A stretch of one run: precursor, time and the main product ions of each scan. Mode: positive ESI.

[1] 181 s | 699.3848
strong (>30%): 699.3796
medium (5-30%): 133.0841 261.1312 393.2095 437.2324 481.2683 525.2906 569.3126 696.3698 696.8693 697.3622
weak (<5%): 177.1159 215.1405 217.1072 349.1865 438.2441 463.2495 482.2688

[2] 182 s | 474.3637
strong (>30%): 128.0675 277.0912 346.1848
medium (5-30%): 100.0723 123.0388 136.0771 140.1032 163.0382 172.0992 189.1232 207.0547 303.1351 337.2012 346.1237 347.1868 368.1514 471.2649 472.3525

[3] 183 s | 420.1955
strong (>30%): 261.1009
medium (5-30%): 144.0839 262.1011 289.0929 294.1381 420.1939
weak (<5%): 136.0762 245.0779 261.0592 290.0992 294.1142 295.1432

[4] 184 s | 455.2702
strong (>30%): 330.1806
medium (5-30%): 133.0644 163.0867 165.1012 189.0542 271.1403 272.1437 281.0385 288.1696 289.1715 331.1846 377.0928 414.3044 453.2500 455.2676
weak (<5%): 133.0816 160.0739 270.1557

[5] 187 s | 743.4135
strong (>30%): 743.4056
medium (5-30%): 89.0592 111.0465 133.0842 177.1093 180.1023 254.0665 261.1331 305.1578 393.1175 437.2333 481.2600 525.2930 526.2848 530.3024 740.3976 740.8954 741.3956

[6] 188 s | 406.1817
strong (>30%): 261.1023
medium (5-30%): 144.0831 262.1046 289.0989 339.2182 360.1726
weak (<5%): 130.0644 319.1938 337.2018

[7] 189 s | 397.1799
strong (>30%): 107.0477 115.9607 119.0496 133.0645 146.0624 148.0723 149.0608 161.0973 165.0915 176.0731 188.1042 194.1176 204.0781 204.1011 205.1037 206.1176 273.1606 339.2249

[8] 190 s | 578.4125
strong (>30%): 578.4052
medium (5-30%): 161.1333 255.2115 560.3929
weak (<5%): 93.0686 114.0952 121.1033 135.1139 145.1003 147.1149 187.1499 191.0739 256.2119 273.2194 339.1995 435.2742 561.4037 575.3298

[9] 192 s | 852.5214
strong (>30%): 852.5102
weak (<5%): 137.0628 229.0404 237.0615 311.0819 385.0572 622.0173 850.4788

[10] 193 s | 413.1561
strong (>30%): 367.1434 413.1512
medium (5-30%): 107.0481 228.0396 248.1069 261.1029 294.1138 368.1482
weak (<5%): 158.0563 182.0922 229.0425 249.1074 252.0992 262.1013 270.0547 289.1042 369.1546

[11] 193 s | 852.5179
strong (>30%): 852.5089
weak (<5%): 229.0497 850.4832

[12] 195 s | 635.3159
strong (>30%): 510.2249 511.2249
medium (5-30%): 107.0483 343.1305 635.3074
weak (<5%): 126.0892 133.0629 177.0614 216.1037 236.1058 245.0898 251.0812 251.1218 259.1080 335.1307 344.1315 373.1680 450.1952

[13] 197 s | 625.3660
strong (>30%): 622.0291 623.0313
medium (5-30%): 468.2485 477.9894 540.0063 558.0167 593.3322
weak (<5%): 344.1727 393.9710 469.2517 541.0099

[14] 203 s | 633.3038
strong (>30%): 383.1273 401.1381 470.2667 508.2121 633.2963
medium (5-30%): 345.1813 384.1331 399.1003 402.1423 464.2200 471.2669 509.2181 510.2162 526.2233 595.3511 596.3563 622.0260 631.2748

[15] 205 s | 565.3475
strong (>30%): 299.1732 300.1830
medium (5-30%): 126.0914 301.1854 422.2507 424.2564 425.2591 441.2680 547.3228 563.3489 565.3409
weak (<5%): 156.1024 180.1021 285.1521 286.1421 438.2373 442.2702 549.2264

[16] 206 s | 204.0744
strong (>30%): 139.0554 166.0641 167.0718 173.0133 194.0585 195.0648 201.0069
medium (5-30%): 140.0518 149.0131 152.0634 168.0839 169.0597 170.0665 175.0288 177.0544 189.0094 191.0159 202.0489

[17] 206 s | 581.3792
strong (>30%): 331.2000 456.2854 581.3721
medium (5-30%): 152.1064 332.2069 457.2905
weak (<5%): 180.1009 458.2944 579.3505

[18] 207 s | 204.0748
strong (>30%): 139.0542 152.0619 167.0734 189.0170
medium (5-30%): 140.0554 166.0623 167.0521 168.0571 173.0168 175.0314 179.0668 182.0587 193.0463 194.0593 195.0781 200.0268 201.0121 202.0199

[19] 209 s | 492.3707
strong (>30%): 474.3593 475.3594
medium (5-30%): 100.0779 128.0693 147.1126 156.1044 161.1337 281.2186 299.2373 300.2379 317.2451 319.1954 411.1844 427.3197 456.3531 472.3423 473.3453 492.3753

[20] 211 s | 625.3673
strong (>30%): 622.0292 623.0323
medium (5-30%): 468.2484 477.9893 540.0069
weak (<5%): 475.9925 541.0099 558.0165

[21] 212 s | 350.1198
strong (>30%): 259.0739 276.0775
medium (5-30%): 209.0908 210.0943 224.1058 225.1112 232.0543 244.0494 246.0707 248.0834 260.0801 261.0703 262.0793 277.0839 278.0822 286.0626 322.0808 350.1153

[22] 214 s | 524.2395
strong (>30%): 107.0480 188.0698 236.1076 273.1580 294.1115 398.2459 400.1525
medium (5-30%): 205.1016 237.1113 274.1636 295.1120 306.1092 311.1461 340.1303 342.1478 399.2396 401.1557 401.1875

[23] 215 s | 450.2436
strong (>30%): 325.1543 430.3302 431.3350
medium (5-30%): 128.0713 161.1333 251.1160 255.2110 273.2192 310.1342 326.1575 432.3369
weak (<5%): 156.1022 250.1128 327.1610 429.3216 450.2419

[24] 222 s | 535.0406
strong (>30%): 188.0734 302.9891 348.9770
medium (5-30%): 120.0825 142.0667 201.9657 217.1145 246.1295 272.1424 293.9232 293.9585 301.9756 303.9898 319.9950 347.9648 349.9862 532.2687 535.0361

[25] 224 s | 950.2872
strong (>30%): 187.1075
medium (5-30%): 129.1025 143.1184 180.0994 181.0962 183.1466 209.0910 229.1514 244.0930 245.0872 298.1370 313.1752 316.1500 549.3315 592.2534 721.3431 925.2194
weak (<5%): 223.0918

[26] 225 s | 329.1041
strong (>30%): 191.0333
medium (5-30%): 107.0451 116.9631 133.0645 135.0449 163.0340 179.0325 311.0913
weak (<5%): 105.0746 137.0972 189.0769 192.0435 214.0909 266.8411 273.1204 299.1917 312.1037

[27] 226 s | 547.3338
strong (>30%): 272.1516 297.1587 298.1669 422.2437
medium (5-30%): 225.1373 271.1421 299.1706 423.2474 547.3271
weak (<5%): 273.1546 424.2528

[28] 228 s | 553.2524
strong (>30%): 553.2474
medium (5-30%): 107.0904 117.0738 135.1156 163.0381 168.1050 175.0367 180.1037 187.1149 191.0673 216.0975 227.1128 235.0984 418.2953 467.2429 480.1313 511.2318 525.2466

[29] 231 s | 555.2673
strong (>30%): 555.2625
medium (5-30%): 213.1415 469.2593 496.2416 511.2698 553.2410
weak (<5%): 180.1029 238.0882 295.1728 329.1539 348.2010 374.1935 482.2322 484.2337 493.2504 495.2397 536.2316 537.2526

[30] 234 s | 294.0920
strong (>30%): 149.0150 220.0517
medium (5-30%): 116.0602 128.0528 140.0465 150.0164 151.0141 156.0816 157.0866 170.0561 177.0046 179.0054 184.0732 185.0853 192.0564 213.0773 221.0544 222.0497

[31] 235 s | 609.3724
strong (>30%): 180.1007 359.1952 484.2805 485.2847 609.3683
medium (5-30%): 164.0669 166.0882 180.0750 273.1362 287.1412 301.1517 303.1718 305.1838 358.1886 360.2009 467.2167 482.2206
weak (<5%): 487.2845

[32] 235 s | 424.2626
strong (>30%): 285.1605 300.1812 301.1877
medium (5-30%): 225.1371 226.1460 227.1571 241.1676 243.1821 286.1621 299.1757 424.2584
weak (<5%): 137.0601 198.1178 242.1751 270.1317 301.1533 302.1911 337.2026

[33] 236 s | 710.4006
strong (>30%): 585.3094 710.3926
medium (5-30%): 236.1061 293.1270 460.2324 586.3081
weak (<5%): 110.0591 123.0469 129.1059 138.0884 159.0888 217.0498 303.0601 461.2310 583.3413 586.2592 707.3518 708.3657

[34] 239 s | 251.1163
strong (>30%): 134.0459 182.0490
medium (5-30%): 165.0229 167.0234 183.0515 194.0485
weak (<5%): 107.0350 150.0008 152.0572 184.0449

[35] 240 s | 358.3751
strong (>30%): 202.2174
medium (5-30%): 147.1252 164.1068 184.2026 201.0292 225.0706 239.1289 257.1066 287.0579 337.1985 339.2328

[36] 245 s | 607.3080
strong (>30%): 322.1637 446.2400 447.2444 448.2573 571.3250
medium (5-30%): 148.0721 180.1019 202.0780 303.1729 321.1543 323.1671 402.2514 449.2593 462.2052 480.2189 482.1410 572.3365 573.3287

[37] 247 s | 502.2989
strong (>30%): 382.3467 502.2960
medium (5-30%): 337.0735 345.1412 383.3512
weak (<5%): 161.1317 180.0993 273.2221 299.1420 444.3127

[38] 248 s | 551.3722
strong (>30%): 299.1745 300.1820 301.1893 426.2742
medium (5-30%): 302.1929 424.2610 425.2656 427.2781 549.3429
weak (<5%): 428.2796

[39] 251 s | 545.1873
strong (>30%): 299.1770 300.1852 389.1011 509.1567 527.1709 545.1802
medium (5-30%): 133.0644 252.1745 257.0434 269.0458 377.1046 378.1082 390.1059 407.1163 424.2571 509.0963 510.1624 528.1743

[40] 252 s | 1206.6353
strong (>30%): 215.1388
medium (5-30%): 127.0378 137.0593 155.0699 185.0937 199.0995 204.0865 205.1061 212.1040 213.1151 216.1415 249.1358 261.1444 302.1694 325.1823 587.2349 622.0177 849.8505

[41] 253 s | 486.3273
strong (>30%): 273.2209 412.3196 430.3296
medium (5-30%): 161.0977 161.1317 178.1234 255.2102 383.2946 426.2895 472.3452
weak (<5%): 121.0670 135.0829 147.1175 179.1095 182.1162 269.1891 379.2667 401.2980

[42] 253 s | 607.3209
strong (>30%): 299.1384 464.2148 465.2217 480.1283 589.3033
medium (5-30%): 166.0851 180.0984 301.1533 315.0510 346.1907 348.2035 392.1932 405.2062 406.2084 421.2361 466.2293 481.1317 590.3023

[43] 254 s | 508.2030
strong (>30%): 133.0646 165.0551 285.1096 303.1187
medium (5-30%): 126.0892 134.0683 147.0772 153.0509 156.0789 161.1271 166.0550 168.0826 188.0679 201.1640 232.0993 266.1075 410.3024 428.3077

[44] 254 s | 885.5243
strong (>30%): 343.1621 468.2453 469.2459 593.3318 594.3318 760.4194
medium (5-30%): 156.0733 173.0874 180.0963 344.1662 456.2514 470.2556 581.3302 591.3216 759.4296 761.4213 762.4468 883.4931

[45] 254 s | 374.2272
strong (>30%): 235.1255 249.1383 250.1443
medium (5-30%): 121.0670 147.1129 181.0764 212.9229 220.0994 221.1029 222.1120 236.1275 247.0908 247.9315 251.1537 290.9789 353.9591 355.9543
weak (<5%): 119.0863

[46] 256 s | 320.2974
strong (>30%): 91.0551 228.2303
medium (5-30%): 92.0591 136.1125 194.1209 219.0145 229.2372 232.0727 258.1520
weak (<5%): 134.1189 195.0657 203.0580 285.1375 301.1068

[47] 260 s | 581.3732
strong (>30%): 329.1861 422.2426 547.3256 579.2609
medium (5-30%): 168.1038 255.1493 259.1750 300.1781 315.1756 330.1861 423.2492 424.2465 454.2700 455.2760 456.2828 548.3290 549.3439 550.3403

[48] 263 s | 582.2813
strong (>30%): 582.2783
medium (5-30%): 136.1119 180.0978 239.1541 255.1441 329.1839 422.2413 423.2496 480.2554 508.2443 539.2653 540.2665 553.2672 558.0288 563.2676
weak (<5%): 161.0578 212.0854 566.2523

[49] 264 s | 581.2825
strong (>30%): 581.2753
medium (5-30%): 422.2424 539.2648
weak (<5%): 180.0975 255.1456 329.1848 400.1957 423.2458 426.2729 455.2780 480.2493 521.2595 522.2625 538.2636 540.2664 547.3221 553.2888 579.2656

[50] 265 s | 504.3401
strong (>30%): 273.2209 444.3094
medium (5-30%): 161.1317 170.0859 179.0700 192.0997 193.0865 210.1091 255.2097 274.2242 415.2853 416.2891 427.2922 445.3132 446.3169 486.3228 504.3330
weak (<5%): 426.2986

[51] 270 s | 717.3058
strong (>30%): 166.0826 226.1454 488.2898 563.2602 564.2676 580.2728 581.2662 622.0308
medium (5-30%): 115.0449 148.0758 240.1546 282.0713 323.0844 389.1178 401.2102 457.1689 565.2709 589.2132

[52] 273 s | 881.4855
strong (>30%): 881.4765
medium (5-30%): 111.0411 155.0708 334.1530 344.1760 369.2012 412.2555 450.1311 466.2312 468.2509 488.3421 622.0331 631.2652 756.3908 757.4064 758.4126 879.4454 879.4941

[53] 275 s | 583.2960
strong (>30%): 558.0298 583.2903
medium (5-30%): 123.0438 131.0470 180.1019 195.1130 241.1689 282.1010 309.1431 393.9706 455.9875 491.2035 522.1436 555.3006 565.2900 567.2719 581.2828 581.3600

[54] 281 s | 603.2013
strong (>30%): 406.0914 479.1211 480.1267
medium (5-30%): 145.1016 180.1009 201.0543 298.1155 299.1106 309.0715 315.0549 407.0957 421.1126 434.1256 462.1151 478.1159 481.1353 600.2706 603.2040

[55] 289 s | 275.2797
strong (>30%): 256.2615 275.2766
medium (5-30%): 102.0913 106.0869 212.2350 230.2478 257.2691
weak (<5%): 88.0765 213.2324

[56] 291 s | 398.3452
strong (>30%): 398.3409
weak (<5%): 98.0964

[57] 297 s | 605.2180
strong (>30%): 480.1280 481.1299
medium (5-30%): 315.0503 605.2114
weak (<5%): 479.1241 482.1329

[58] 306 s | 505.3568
strong (>30%): 255.1840 256.1913
medium (5-30%): 241.1707 257.1969 380.2681 381.2761 382.2816 505.3511
weak (<5%): 180.1013 258.2024 309.0839 379.2545 503.3364

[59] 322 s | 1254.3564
strong (>30%): 187.1081 1254.3469
medium (5-30%): 129.1000 155.0715 171.1155 173.0793 205.1102 209.0929 213.1131 242.1879 298.1376 316.1516 428.2473 499.2881 646.3507 1148.5862 1191.9762 1192.3125

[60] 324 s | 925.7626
strong (>30%): 187.1067
medium (5-30%): 129.1024 187.0733 188.1090 209.0921 298.1423 316.1460 481.2802 499.2823
weak (<5%): 181.0957 242.1890 313.2203 357.2163 428.2449 443.2113 500.2870 612.3617 923.0055

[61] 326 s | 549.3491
strong (>30%): 180.1013
medium (5-30%): 134.0950 181.1061 257.1640 258.1655 547.3608
weak (<5%): 299.1772 385.2898 507.3079

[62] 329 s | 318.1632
strong (>30%): 180.1003 224.0581 242.0700
medium (5-30%): 81.0720 107.0683 120.0820 123.0456 137.0644 138.0918 143.0843 161.1345 178.0519 181.1044 201.0471 206.0462 225.0653 240.0523
weak (<5%): 193.0958

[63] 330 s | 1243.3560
strong (>30%): 155.0704 187.1077 651.2835
medium (5-30%): 129.1016 173.0794 188.1110 205.1081 209.0893 298.1407 316.1471 499.2865 525.1882 612.3702 649.2513 649.2988 650.2783 652.2841 1243.3538

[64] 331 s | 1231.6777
strong (>30%): 510.2270 635.3116 636.3124 1231.6609
medium (5-30%): 155.0706 349.1434 367.1530 456.2219 511.2334 633.2877 637.3102
weak (<5%): 141.0564 180.1022 213.1130 249.1328 457.2109 512.2417 1229.6356

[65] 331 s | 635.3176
strong (>30%): 349.1414 367.1523 510.2256
medium (5-30%): 181.0440 184.0745 242.0648 311.0948 312.2031 331.1357 350.1478 368.1564 372.1618 385.1417 403.1572 456.2159 457.2182 511.2318 635.3123

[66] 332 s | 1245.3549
strong (>30%): 155.0674 187.1080 651.2872
medium (5-30%): 129.1027 141.0560 173.0792 188.1080 213.1121 316.1526 428.2552 463.2209 499.2885 650.2748 652.2856 653.2777 1243.0225 1243.3519 1245.3419

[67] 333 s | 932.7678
strong (>30%): 187.1067
medium (5-30%): 129.1022 181.0926 188.1116 201.1210 209.0920 298.1383 316.1491 499.2846
weak (<5%): 155.0750 173.0823 242.1889 300.1561 612.3651

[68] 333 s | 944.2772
strong (>30%): 201.1230
medium (5-30%): 104.0686 129.1013 187.1054 202.1258 209.0941 312.1508 330.1695 499.2900
weak (<5%): 86.0994 155.0706 181.0974 242.1832 414.3008 479.1847 663.3399 692.3595 717.3944

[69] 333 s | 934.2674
strong (>30%): 187.1073
medium (5-30%): 129.1025 188.1074 209.0895 316.1473 428.2493
weak (<5%): 136.0724 181.0969 201.0842 201.1237 213.1207 298.1281 410.2345 499.2891 721.3486

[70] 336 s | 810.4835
strong (>30%): 354.1178 810.4716
medium (5-30%): 155.0731 178.0897 191.1809 196.0977 201.1597 203.1754 204.1836 205.1966 247.1731 287.0549 355.1201 372.1308 413.2670 439.3634
weak (<5%): 138.1333 440.3537

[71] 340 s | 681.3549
strong (>30%): 378.1519
medium (5-30%): 243.0879 244.0922 377.1443 379.1529 563.2709
weak (<5%): 270.2831

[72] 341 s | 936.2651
strong (>30%): 201.1228
medium (5-30%): 102.0579 104.0678 129.1006 136.0768 155.0644 187.1024 187.1408 202.1271 209.0925 214.1172 330.1646 499.2783 612.3759
weak (<5%): 242.1929 312.1639 410.2397 428.2463

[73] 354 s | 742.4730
strong (>30%): 457.3275
medium (5-30%): 308.1203 458.3333 459.3412
weak (<5%): 309.1328

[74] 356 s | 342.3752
strong (>30%): 342.3718
medium (5-30%): 186.2209 202.2144
weak (<5%): 109.1030 116.0645 123.0421 165.0457 184.2072 185.2060 187.2228 200.2087 202.1779 203.2184 218.9209 243.1220 277.1586 282.2734 288.1277

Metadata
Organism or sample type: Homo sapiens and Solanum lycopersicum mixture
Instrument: maXis
Serum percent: 0
Material: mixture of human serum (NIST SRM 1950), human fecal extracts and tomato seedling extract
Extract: 70/30 methanol/water, SPE Oasis HLB
Project: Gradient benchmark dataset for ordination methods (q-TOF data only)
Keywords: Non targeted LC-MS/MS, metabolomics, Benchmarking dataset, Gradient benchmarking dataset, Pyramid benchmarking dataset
